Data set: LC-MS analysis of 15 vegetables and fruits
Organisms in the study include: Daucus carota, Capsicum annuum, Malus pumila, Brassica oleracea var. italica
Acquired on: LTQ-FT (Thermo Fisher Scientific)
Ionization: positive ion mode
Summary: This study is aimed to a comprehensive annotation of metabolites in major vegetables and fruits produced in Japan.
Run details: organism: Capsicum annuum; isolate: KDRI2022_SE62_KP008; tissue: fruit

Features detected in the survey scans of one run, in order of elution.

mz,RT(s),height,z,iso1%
1083.498,3461,8.0e4,-,-
889.462,3461,4.2e4,-,-
847.057,3464,3.0e4,-,-
879.376,3464,2.9e4,-,-
249.206,3464,2.5e4,-,-
771.382,3464,2.4e4,-,-
927.993,3466,4.9e4,-,-
323.112,3466,3.1e4,-,-
754.236,3466,2.1e4,-,-
1009.343,3469,1.7e5,-,-
977.393,3469,7.5e4,1,39
831.401,3469,4.9e4,-,-
988.447,3469,4.5e4,-,-
902.450,3469,4.1e4,-,-
935.459,3469,3.4e4,-,-
447.154,3469,3.3e4,-,-
395.258,3469,2.7e4,-,-
1051.437,3471,1.6e5,-,-
831.392,3471,5.7e4,-,-
1274.666,3471,2.9e4,-,-
753.359,3471,2.5e4,-,-
357.243,3471,2.4e4,-,-
1488.733,3471,2.1e4,-,-
1471.747,3474,2.0e5,1,85
858.250,3474,8.9e4,-,-
1008.608,3474,7.6e4,-,-
1453.741,3474,7.0e4,-,-
861.557,3474,6.9e4,-,-
1037.452,3474,6.4e4,-,-
719.515,3474,4.5e4,-,-
751.766,3474,3.5e4,-,-
825.383,3474,2.8e4,-,-
990.619,3474,2.3e4,-,-
711.322,3474,2.2e4,-,-
839.365,3476,2.2e5,-,-
1183.502,3476,2.2e5,1,65
448.275,3476,2.1e5,-,-
1007.586,3476,1.0e5,-,-
967.414,3476,8.5e4,-,-
1048.991,3476,7.5e4,-,-
899.571,3476,4.5e4,-,-
738.377,3476,4.1e4,-,-
696.332,3476,3.3e4,-,-
557.310,3476,3.2e4,-,-
198.185,3476,2.9e4,-,-
231.049,3476,2.8e4,-,-
446.150,3479,1.8e5,-,-
1058.421,3479,1.7e5,2,92
1050.430,3479,9.2e4,-,-
908.407,3479,4.4e4,-,-
846.556,3479,4.0e4,-,-
771.238,3487,5.5e4,-,-
1367.748,3487,3.0e4,-,-
1081.499,3490,1.9e5,1,55
651.233,3490,1.7e5,1,29
917.435,3490,9.7e4,-,-
915.282,3490,8.7e4,-,-
935.442,3490,8.1e4,1,60
468.207,3490,8.0e4,-,-
633.222,3490,7.2e4,-,-
487.165,3490,6.7e4,-,-
505.176,3490,5.9e4,-,-
489.180,3490,5.7e4,-,-
667.229,3490,5.7e4,-,-
1077.338,3490,5.0e4,-,-
1030.636,3490,4.5e4,-,-
773.394,3490,4.5e4,-,-
1011.624,3490,4.3e4,-,-
860.393,3490,4.0e4,-,-
847.298,3490,3.2e4,-,-
771.384,3490,1.8e4,-,-
334.295,3493,2.4e5,-,-
933.293,3493,2.0e5,1,38
1063.496,3493,1.4e5,1,47
1009.345,3493,1.1e5,-,-
1080.469,3493,8.4e4,2,122
748.640,3493,5.5e4,-,-
918.426,3493,4.5e4,-,-
579.345,3493,4.0e4,-,-
471.168,3493,4.0e4,-,-
1079.023,3493,3.5e4,-,-
562.951,3493,3.0e4,-,-
649.222,3493,2.9e4,-,-
719.365,3493,2.1e4,-,-
1088.449,3496,1.5e5,2,93
902.442,3496,8.0e4,-,-
735.217,3499,3.5e4,-,-
353.122,3501,1.1e5,-,-
949.481,3501,9.1e4,-,-
1377.601,3501,5.2e4,-,-
839.372,3501,3.9e4,-,-
1042.596,3501,2.5e4,-,-
1472.758,3504,1.4e5,-,-
608.202,3506,2.3e5,1,25
1133.453,3506,4.1e4,-,-
919.468,3508,1.9e5,1,49
323.112,3508,1.8e5,1,15
773.407,3508,1.2e5,1,50
305.102,3508,9.6e4,-,-
1347.589,3508,9.4e4,1,71
